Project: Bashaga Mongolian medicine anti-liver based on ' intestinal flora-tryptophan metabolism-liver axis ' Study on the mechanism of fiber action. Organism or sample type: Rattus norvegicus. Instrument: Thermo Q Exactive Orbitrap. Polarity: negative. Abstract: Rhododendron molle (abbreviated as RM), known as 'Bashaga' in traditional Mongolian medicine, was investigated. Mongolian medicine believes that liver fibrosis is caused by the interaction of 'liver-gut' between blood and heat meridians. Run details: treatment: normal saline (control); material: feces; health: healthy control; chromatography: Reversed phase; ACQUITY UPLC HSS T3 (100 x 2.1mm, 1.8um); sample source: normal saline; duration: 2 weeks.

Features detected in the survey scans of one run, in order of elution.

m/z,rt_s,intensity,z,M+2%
237.186,315,4.4e4,-,-
158.846,315,4.2e4,-,-
360.109,315,4.0e4,-,-
148.918,315,4.0e4,-,-
552.204,315,3.8e4,-,-
655.442,315,3.8e4,-,-
523.273,315,3.7e4,-,-
105.959,315,3.6e4,-,-
556.207,315,3.6e4,-,-
129.018,315,3.1e4,-,-
335.187,315,3.0e4,-,-
126.880,315,2.9e4,-,-
435.239,315,1.5e4,-,-
126.904,317,4.1e5,-,-
165.018,317,3.8e5,1,-
381.172,317,3.5e5,-,-
132.867,317,3.2e5,-,-
135.970,317,3.1e5,-,-
265.145,317,3.0e5,-,-
552.127,317,2.9e5,1,96
926.482,317,2.6e5,1,-
410.231,317,2.5e5,1,-
580.198,317,2.4e5,1,-
491.211,317,2.2e5,-,-
554.204,317,2.1e5,-,-
134.864,317,1.8e5,-,-
605.203,317,1.8e5,1,-
578.219,317,1.6e5,1,-
535.220,317,1.5e5,-,-
191.854,317,1.2e5,-,-
638.331,317,1.2e5,-,-
226.801,317,1.1e5,-,-
521.243,317,1.1e5,-,-
497.295,317,1.1e5,-,-
427.262,317,1.0e5,-,-
527.187,317,9.9e4,-,-
146.960,317,9.9e4,-,-
499.307,317,9.6e4,-,-
582.214,317,9.0e4,-,-
136.862,317,8.7e4,-,-
477.268,317,8.5e4,-,-
541.284,317,8.4e4,-,-
145.861,317,7.9e4,-,-
556.121,317,7.7e4,-,-
225.055,317,7.4e4,-,-
392.230,317,7.2e4,-,-
185.865,317,6.7e4,-,-
160.024,317,6.6e4,-,-
511.272,317,6.3e4,-,-
457.281,317,6.3e4,-,-
177.844,317,5.8e4,-,-
551.304,317,5.5e4,-,-
541.212,317,5.3e4,-,-
381.228,317,5.2e4,-,-
505.265,317,5.2e4,-,-
179.841,317,5.1e4,-,-
622.193,317,5.0e4,-,-
781.560,317,5.0e4,-,-
527.263,317,4.9e4,-,-
557.369,317,4.8e4,-,-
401.200,317,4.8e4,-,-
479.338,317,4.7e4,-,-
462.295,317,4.6e4,-,-
245.043,317,4.6e4,-,-
569.314,317,4.5e4,-,-
573.197,317,4.3e4,-,-
541.319,317,3.8e4,-,-
525.288,317,3.7e4,-,-
170.832,317,3.3e4,-,-
527.304,317,3.1e4,-,-
117.018,317,2.1e4,-,-
170.870,317,2.1e4,-,-
439.271,317,1.9e4,-,-
539.268,317,1.4e4,-,-
497.349,319,2.8e5,1,-
317.176,319,1.9e5,-,-
280.124,319,1.9e5,2,-
191.946,319,1.5e5,-,-
449.327,319,1.5e5,-,-
393.195,319,1.5e5,-,-
279.158,319,1.2e5,-,-
112.998,319,6.7e4,-,-
181.159,319,6.5e4,-,-
119.946,319,5.4e4,-,-
417.265,319,4.3e4,-,-
549.104,321,1.8e5,-,-
491.301,321,1.7e5,-,-
269.176,321,1.1e5,-,-
325.202,321,1.1e5,-,-
505.354,321,9.5e4,-,-
449.291,321,7.8e4,-,-
177.091,321,5.7e4,-,-
698.910,321,4.3e4,-,-
897.485,321,4.1e4,-,-
496.336,321,3.8e4,-,-
481.317,321,3.4e4,-,-
504.341,321,3.2e4,-,-
208.059,321,2.6e4,-,-
409.259,321,2.2e4,-,-
615.315,321,1.7e4,-,-
